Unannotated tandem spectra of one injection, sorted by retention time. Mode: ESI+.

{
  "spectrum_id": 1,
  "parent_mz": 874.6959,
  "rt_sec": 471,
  "mzs": [184.073, 815.581, 816.644],
  "intensities": [100, 9, 90]
}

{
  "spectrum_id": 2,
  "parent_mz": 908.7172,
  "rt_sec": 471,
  "mzs": [184.073, 490.355, 850.668, 908.720],
  "intensities": [10, 5, 100, 11]
}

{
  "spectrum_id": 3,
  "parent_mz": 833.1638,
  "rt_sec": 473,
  "mzs": [184.071, 361.273, 472.345, 612.598, 613.615, 630.626, 691.593, 692.594, 774.593, 792.699, 803.599, 803.618, 814.694, 833.155],
  "intensities": [3, 4, 2, 2, 2, 2, 2, 2, 2, 1, 1, 4, 2, 100]
}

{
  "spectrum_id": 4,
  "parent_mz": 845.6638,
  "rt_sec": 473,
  "mzs": [184.072, 185.074, 660.600, 758.571, 786.590, 787.602, 787.670, 845.660],
  "intensities": [30, 3, 6, 18, 10, 99, 37, 100]
}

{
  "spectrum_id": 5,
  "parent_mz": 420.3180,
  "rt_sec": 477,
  "mzs": [162.948, 166.062, 184.077, 222.025, 264.267, 294.993, 309.046, 312.999, 325.041, 335.206, 392.324, 403.149, 411.312, 420.318],
  "intensities": [19, 1, 3, 9, 12, 3, 3, 10, 12, 2, 3, 3, 31, 100]
}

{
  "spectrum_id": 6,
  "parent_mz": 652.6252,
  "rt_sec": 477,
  "mzs": [59.063, 337.273, 355.284, 355.315, 379.287, 381.301, 407.315, 435.347, 519.441, 553.569, 575.500, 617.543, 634.607, 652.633],
  "intensities": [11, 31, 31, 29, 20, 14, 12, 23, 19, 15, 9, 21, 10, 100]
}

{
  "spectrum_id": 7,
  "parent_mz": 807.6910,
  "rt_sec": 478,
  "mzs": [184.072, 185.078, 362.279, 387.289, 388.292, 420.322, 421.327, 449.357, 624.622, 666.588, 748.489, 748.617, 789.587, 807.689],
  "intensities": [5, 1, 1, 5, 4, 3, 2, 2, 6, 4, 2, 20, 1, 100]
}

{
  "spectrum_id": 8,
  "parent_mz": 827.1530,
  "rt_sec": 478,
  "mzs": [184.072, 613.601, 618.608, 640.585, 640.613, 642.598, 643.594, 764.612, 767.597, 797.122, 823.646, 823.666, 824.634, 827.155],
  "intensities": [50, 3, 3, 4, 5, 3, 3, 10, 9, 3, 4, 7, 7, 100]
}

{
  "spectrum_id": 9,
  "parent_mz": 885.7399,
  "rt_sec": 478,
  "mzs": [184.073, 606.622, 624.630, 766.588, 786.605, 825.669, 826.556, 826.662, 827.674, 827.741],
  "intensities": [15, 5, 5, 3, 15, 23, 3, 4, 100, 5]
}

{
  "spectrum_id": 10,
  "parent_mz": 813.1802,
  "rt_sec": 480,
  "mzs": [184.073, 632.641, 632.665, 640.594, 641.604, 650.626, 650.656, 764.597, 765.590, 794.678, 801.642, 801.681, 802.676, 811.077],
  "intensities": [100, 10, 7, 8, 9, 5, 15, 21, 20, 7, 9, 42, 54, 12]
}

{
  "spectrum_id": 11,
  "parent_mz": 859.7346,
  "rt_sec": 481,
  "mzs": [184.074, 801.681, 859.731],
  "intensities": [21, 100, 32]
}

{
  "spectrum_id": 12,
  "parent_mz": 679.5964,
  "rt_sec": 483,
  "mzs": [59.063, 380.285, 381.298, 382.299, 384.315, 408.326, 518.435, 574.493, 579.588, 580.597, 581.546, 602.538, 602.595, 679.595],
  "intensities": [31, 2, 3, 3, 3, 3, 2, 2, 4, 8, 5, 3, 3, 100]
}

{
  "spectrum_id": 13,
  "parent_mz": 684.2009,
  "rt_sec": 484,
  "mzs": [221.081, 266.999, 281.054, 295.106, 341.015, 355.067, 400.991, 429.088, 684.202],
  "intensities": [3, 1, 5, 1, 14, 10, 7, 27, 100]
}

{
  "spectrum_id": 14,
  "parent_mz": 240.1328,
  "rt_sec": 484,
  "mzs": [85.041, 127.087, 164.075, 177.051, 180.983, 198.089, 240.136],
  "intensities": [21, 60, 7, 9, 2, 19, 100]
}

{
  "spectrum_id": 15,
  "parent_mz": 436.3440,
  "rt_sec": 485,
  "mzs": [71.087, 100.118, 149.024, 167.030, 167.038, 213.931, 349.221, 353.190, 353.214, 391.285, 436.339],
  "intensities": [7, 5, 53, 4, 8, 3, 3, 7, 9, 69, 100]
}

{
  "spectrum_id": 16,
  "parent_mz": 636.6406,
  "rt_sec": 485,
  "mzs": [59.061, 252.270, 264.269, 282.279, 337.278, 537.539, 600.612, 601.505, 618.619, 636.634],
  "intensities": [4, 6, 47, 9, 4, 15, 17, 6, 100, 51]
}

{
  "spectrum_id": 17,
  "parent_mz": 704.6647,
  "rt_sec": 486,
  "mzs": [59.064, 100.115, 184.072, 185.077, 264.272, 463.366, 605.595, 628.594, 686.577, 704.665],
  "intensities": [11, 1, 10, 3, 1, 1, 2, 6, 2, 100]
}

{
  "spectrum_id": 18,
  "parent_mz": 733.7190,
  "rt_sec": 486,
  "mzs": [88.114, 184.071, 264.268, 313.277, 314.281, 421.328, 592.579, 610.591, 616.600, 628.604, 634.612, 646.608, 646.624, 733.713],
  "intensities": [21, 49, 8, 17, 19, 15, 21, 12, 22, 54, 18, 18, 12, 100]
}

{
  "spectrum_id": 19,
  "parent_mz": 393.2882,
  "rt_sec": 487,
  "mzs": [57.076, 100.112, 149.023, 150.028, 151.028, 168.036, 179.087, 197.124, 280.164, 287.897, 297.916, 310.157, 314.941, 393.285],
  "intensities": [9, 8, 82, 100, 58, 39, 7, 11, 17, 8, 9, 48, 13, 100]
}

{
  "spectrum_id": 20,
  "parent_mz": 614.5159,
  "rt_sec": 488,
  "mzs": [83.089, 100.112, 266.996, 281.016, 313.279, 341.266, 341.301, 429.273, 551.490, 579.363, 579.531, 579.558, 597.447, 614.516],
  "intensities": [4, 23, 4, 5, 5, 2, 4, 2, 2, 3, 11, 2, 4, 100]
}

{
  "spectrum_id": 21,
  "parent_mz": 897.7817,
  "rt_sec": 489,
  "mzs": [654.608, 778.606, 837.680, 845.667],
  "intensities": [4, 11, 100, 7]
}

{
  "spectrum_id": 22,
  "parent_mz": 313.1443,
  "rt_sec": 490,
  "mzs": [91.055, 149.023, 205.086],
  "intensities": [73, 100, 20]
}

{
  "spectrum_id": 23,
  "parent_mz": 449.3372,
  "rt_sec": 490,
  "mzs": [59.062, 206.043, 287.218, 350.339, 410.323, 410.345, 419.335, 419.841, 428.815, 428.839, 449.337],
  "intensities": [55, 36, 12, 4, 26, 35, 17, 19, 5, 7, 100]
}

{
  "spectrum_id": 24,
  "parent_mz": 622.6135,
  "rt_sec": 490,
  "mzs": [587.523, 604.599, 604.629, 622.609],
  "intensities": [4, 65, 10, 100]
}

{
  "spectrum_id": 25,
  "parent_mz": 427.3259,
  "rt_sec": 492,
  "mzs": [57.070, 86.094, 100.115, 101.115, 118.920, 162.946, 166.062, 184.072, 222.017, 264.270, 344.978, 418.322, 427.328],
  "intensities": [2, 3, 2, 2, 4, 17, 2, 2, 3, 13, 1, 28, 100]
}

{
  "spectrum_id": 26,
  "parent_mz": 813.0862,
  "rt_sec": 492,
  "mzs": [184.074, 185.071, 264.281, 278.278, 632.636, 786.586, 788.598, 788.624, 794.664, 794.703, 809.655, 810.657],
  "intensities": [100, 6, 4, 11, 30, 6, 6, 9, 39, 27, 25, 6]
}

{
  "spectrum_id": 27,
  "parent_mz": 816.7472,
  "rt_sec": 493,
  "mzs": [125.000, 184.073, 185.077, 758.568, 798.692, 814.092],
  "intensities": [6, 100, 40, 4, 19, 8]
}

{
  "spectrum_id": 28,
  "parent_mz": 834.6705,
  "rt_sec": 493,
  "mzs": [184.072, 361.274, 474.369, 484.284, 518.859, 614.620, 632.633, 693.617, 805.134, 816.625, 832.057],
  "intensities": [11, 100, 100, 10, 5, 13, 19, 65, 18, 8, 5]
}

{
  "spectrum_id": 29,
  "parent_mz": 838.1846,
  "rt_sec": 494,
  "mzs": [654.612, 655.619, 778.607, 779.609, 838.179],
  "intensities": [71, 11, 100, 28, 22]
}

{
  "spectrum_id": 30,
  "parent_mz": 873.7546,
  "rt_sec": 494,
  "mzs": [184.073, 815.698, 873.748],
  "intensities": [15, 100, 15]
}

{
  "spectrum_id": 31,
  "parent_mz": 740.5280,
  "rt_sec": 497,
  "mzs": [282.279, 361.273, 467.373, 641.631, 722.512, 740.523],
  "intensities": [100, 66, 6, 4, 8, 77]
}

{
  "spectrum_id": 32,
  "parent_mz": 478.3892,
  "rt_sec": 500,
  "mzs": [88.078, 88.114, 427.829, 478.390],
  "intensities": [15, 100, 9, 84]
}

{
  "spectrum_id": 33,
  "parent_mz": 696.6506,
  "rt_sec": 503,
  "mzs": [100.114, 407.258, 579.521, 580.535, 581.541, 605.600, 623.612, 633.623, 633.647, 679.526, 696.649],
  "intensities": [11, 5, 5, 3, 100, 8, 4, 5, 3, 5, 54]
}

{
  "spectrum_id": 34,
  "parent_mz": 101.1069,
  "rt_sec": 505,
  "mzs": [54.044, 55.060, 56.061, 59.062, 59.068, 60.047, 84.090],
  "intensities": [4, 37, 76, 31, 20, 8, 100]
}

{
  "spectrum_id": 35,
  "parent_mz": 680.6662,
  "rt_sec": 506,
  "mzs": [59.064, 381.300, 383.316, 407.316, 409.332, 435.347, 463.381, 519.438, 575.504, 581.602, 604.604, 607.392, 663.451, 680.664],
  "intensities": [15, 4, 17, 16, 6, 4, 4, 5, 18, 4, 4, 4, 13, 100]
}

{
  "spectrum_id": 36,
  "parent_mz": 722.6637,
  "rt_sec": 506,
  "mzs": [100.114, 236.237, 237.239, 264.269, 265.272, 587.593, 604.603, 605.605, 607.565, 622.610, 623.618, 722.672],
  "intensities": [6, 9, 4, 8, 6, 8, 18, 100, 3, 6, 32, 22]
}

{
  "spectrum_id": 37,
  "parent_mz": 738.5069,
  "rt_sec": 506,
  "mzs": [165.091, 310.142, 429.373, 738.505],
  "intensities": [17, 16, 2, 100]
}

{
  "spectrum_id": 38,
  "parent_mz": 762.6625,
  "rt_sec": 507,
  "mzs": [100.113, 184.073, 185.076, 186.080, 551.312, 607.388, 663.441, 702.562, 762.652],
  "intensities": [21, 20, 2, 1, 1, 1, 1, 1, 100]
}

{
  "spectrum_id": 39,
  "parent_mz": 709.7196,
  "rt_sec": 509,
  "mzs": [59.062, 88.112, 236.239, 282.286, 552.346, 586.577, 604.596, 604.625, 610.627, 622.584, 622.608, 664.447, 692.508, 692.599],
  "intensities": [47, 81, 26, 16, 17, 12, 100, 43, 25, 16, 54, 19, 20, 10]
}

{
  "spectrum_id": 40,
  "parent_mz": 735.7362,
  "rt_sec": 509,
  "mzs": [88.114, 184.072, 262.253, 264.268, 282.277, 339.286, 612.603, 617.593, 618.621, 630.616, 636.626, 648.629, 718.540, 735.727],
  "intensities": [23, 4, 7, 5, 4, 3, 2, 2, 7, 51, 17, 22, 4, 100]
}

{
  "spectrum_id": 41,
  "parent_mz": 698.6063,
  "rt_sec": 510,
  "mzs": [147.116, 243.213, 295.228, 369.353, 581.545, 583.549, 662.623, 662.646, 662.672, 663.572, 663.593, 680.634, 680.663, 698.612],
  "intensities": [3, 3, 4, 68, 3, 5, 4, 3, 3, 5, 3, 4, 6, 100]
}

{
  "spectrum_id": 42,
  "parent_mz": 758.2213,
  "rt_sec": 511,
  "mzs": [147.066, 184.072, 207.033, 221.086, 266.996, 281.052, 295.106, 326.965, 341.019, 355.070, 415.034, 429.088, 503.106, 758.219],
  "intensities": [1, 2, 2, 3, 1, 14, 1, 1, 7, 4, 4, 6, 11, 100]
}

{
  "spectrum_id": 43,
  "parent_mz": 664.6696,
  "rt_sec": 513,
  "mzs": [59.064, 278.283, 279.287, 280.287, 565.561, 606.626, 608.386, 628.639, 629.540, 646.578, 646.642, 647.545, 647.667, 664.667],
  "intensities": [9, 7, 7, 5, 3, 3, 3, 3, 17, 3, 36, 5, 5, 100]
}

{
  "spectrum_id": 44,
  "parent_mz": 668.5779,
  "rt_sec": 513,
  "mzs": [339.290, 369.292, 369.334, 395.316, 397.334, 423.350, 425.357, 451.376, 521.454, 563.514, 633.580, 650.644, 651.342, 651.590],
  "intensities": [26, 3, 30, 13, 8, 6, 9, 10, 27, 7, 100, 38, 3, 7]
}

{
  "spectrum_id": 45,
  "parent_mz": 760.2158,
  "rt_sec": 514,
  "mzs": [184.071, 185.076, 221.083, 281.053, 282.047, 283.053, 328.976, 343.016, 357.064, 429.087, 431.077, 503.112, 505.106, 760.220],
  "intensities": [17, 3, 4, 7, 4, 4, 3, 5, 2, 6, 5, 3, 4, 100]
}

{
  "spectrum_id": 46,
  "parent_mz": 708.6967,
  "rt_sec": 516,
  "mzs": [59.064, 69.047, 88.114, 264.270, 386.347, 409.321, 412.364, 593.558, 607.599, 663.445, 663.471, 691.495, 691.557, 708.695],
  "intensities": [10, 11, 12, 10, 11, 19, 15, 13, 11, 13, 20, 20, 37, 100]
}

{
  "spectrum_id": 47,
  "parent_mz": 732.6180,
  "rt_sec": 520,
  "mzs": [184.073, 409.330, 433.332, 435.344, 437.361, 461.362, 515.411, 517.424, 571.473, 573.482, 599.504, 633.638, 715.585, 732.609],
  "intensities": [31, 2, 7, 6, 10, 6, 3, 2, 5, 5, 8, 6, 9, 100]
}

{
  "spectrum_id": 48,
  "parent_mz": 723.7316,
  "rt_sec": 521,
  "mzs": [59.063, 88.113, 250.251, 264.270, 370.357, 588.615, 600.619, 606.617, 608.576, 618.619, 624.629, 636.628, 706.504, 723.730],
  "intensities": [73, 24, 5, 5, 8, 5, 5, 14, 7, 42, 54, 17, 7, 100]
}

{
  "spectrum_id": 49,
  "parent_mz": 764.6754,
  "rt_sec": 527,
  "mzs": [74.097, 83.087, 100.113, 102.128, 184.073, 579.534, 665.662, 762.236, 764.675],
  "intensities": [1, 1, 17, 1, 1, 8, 1, 1, 100]
}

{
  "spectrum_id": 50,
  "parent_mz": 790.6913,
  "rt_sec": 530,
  "mzs": [83.087, 100.112, 184.072, 605.548, 672.625, 790.689],
  "intensities": [1, 14, 2, 4, 1, 100]
}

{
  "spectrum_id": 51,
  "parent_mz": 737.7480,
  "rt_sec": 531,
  "mzs": [88.113, 264.269, 614.623, 632.633, 650.643, 737.745],
  "intensities": [35, 18, 8, 87, 31, 100]
}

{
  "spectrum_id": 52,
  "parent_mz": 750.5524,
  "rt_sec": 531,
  "mzs": [264.268, 265.272, 615.625, 632.633, 633.636, 650.644, 651.647, 750.554],
  "intensities": [18, 9, 8, 24, 100, 9, 34, 18]
}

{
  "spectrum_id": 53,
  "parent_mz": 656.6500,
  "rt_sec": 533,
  "mzs": [183.175, 309.044, 383.321, 411.349, 439.377, 467.407, 495.435, 579.332, 591.371, 621.413, 656.642],
  "intensities": [1, 1, 1, 1, 23, 2, 1, 1, 3, 1, 100]
}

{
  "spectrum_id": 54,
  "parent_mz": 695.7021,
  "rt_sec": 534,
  "mzs": [580.536, 632.634, 650.641],
  "intensities": [100, 11, 5]
}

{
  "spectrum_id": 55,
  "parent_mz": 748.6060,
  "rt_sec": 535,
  "mzs": [184.073, 185.076, 369.334, 385.259, 432.351, 629.538, 648.445, 648.469, 649.466, 689.562, 713.620, 730.598, 731.641, 748.613],
  "intensities": [9, 2, 1, 2, 6, 3, 5, 3, 21, 2, 2, 2, 2, 100]
}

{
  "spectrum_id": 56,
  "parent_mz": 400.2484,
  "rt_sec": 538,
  "mzs": [74.099, 88.077, 88.113, 89.060, 339.974, 383.281],
  "intensities": [23, 21, 100, 7, 11, 8]
}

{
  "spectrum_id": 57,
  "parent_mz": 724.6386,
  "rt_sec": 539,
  "mzs": [424.352, 425.359, 426.372, 427.365, 450.356, 451.367, 452.386, 453.381, 506.430, 575.511, 576.511, 577.507, 581.536, 724.641],
  "intensities": [8, 12, 5, 6, 3, 8, 9, 7, 4, 3, 3, 17, 4, 100]
}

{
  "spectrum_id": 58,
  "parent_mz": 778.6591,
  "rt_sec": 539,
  "mzs": [100.114, 193.014, 221.048, 461.299, 473.332, 547.470, 575.508, 603.543, 679.674, 725.611, 743.618, 761.630, 778.659],
  "intensities": [3, 2, 10, 5, 17, 10, 4, 2, 2, 6, 65, 9, 100]
}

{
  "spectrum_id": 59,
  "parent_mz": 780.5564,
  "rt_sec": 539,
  "mzs": [114.092, 146.982, 184.072, 439.382, 478.326, 521.458, 575.490, 575.522, 597.484, 721.470, 727.606, 744.457, 745.616, 780.548],
  "intensities": [1, 1, 3, 1, 1, 1, 1, 1, 7, 11, 1, 1, 4, 100]
}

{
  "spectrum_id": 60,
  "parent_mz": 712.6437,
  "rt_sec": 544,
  "mzs": [411.345, 412.351, 413.353, 439.378, 440.381, 441.384, 493.424, 494.428, 495.432, 521.455, 522.459, 523.462, 551.497, 712.640],
  "intensities": [2, 6, 5, 2, 5, 4, 4, 12, 18, 1, 6, 10, 1, 100]
}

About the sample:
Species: Homo sapiens
Treatment: peak exercise
Clinical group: scleroderma, low risk of PAH
Material: plasma
Method: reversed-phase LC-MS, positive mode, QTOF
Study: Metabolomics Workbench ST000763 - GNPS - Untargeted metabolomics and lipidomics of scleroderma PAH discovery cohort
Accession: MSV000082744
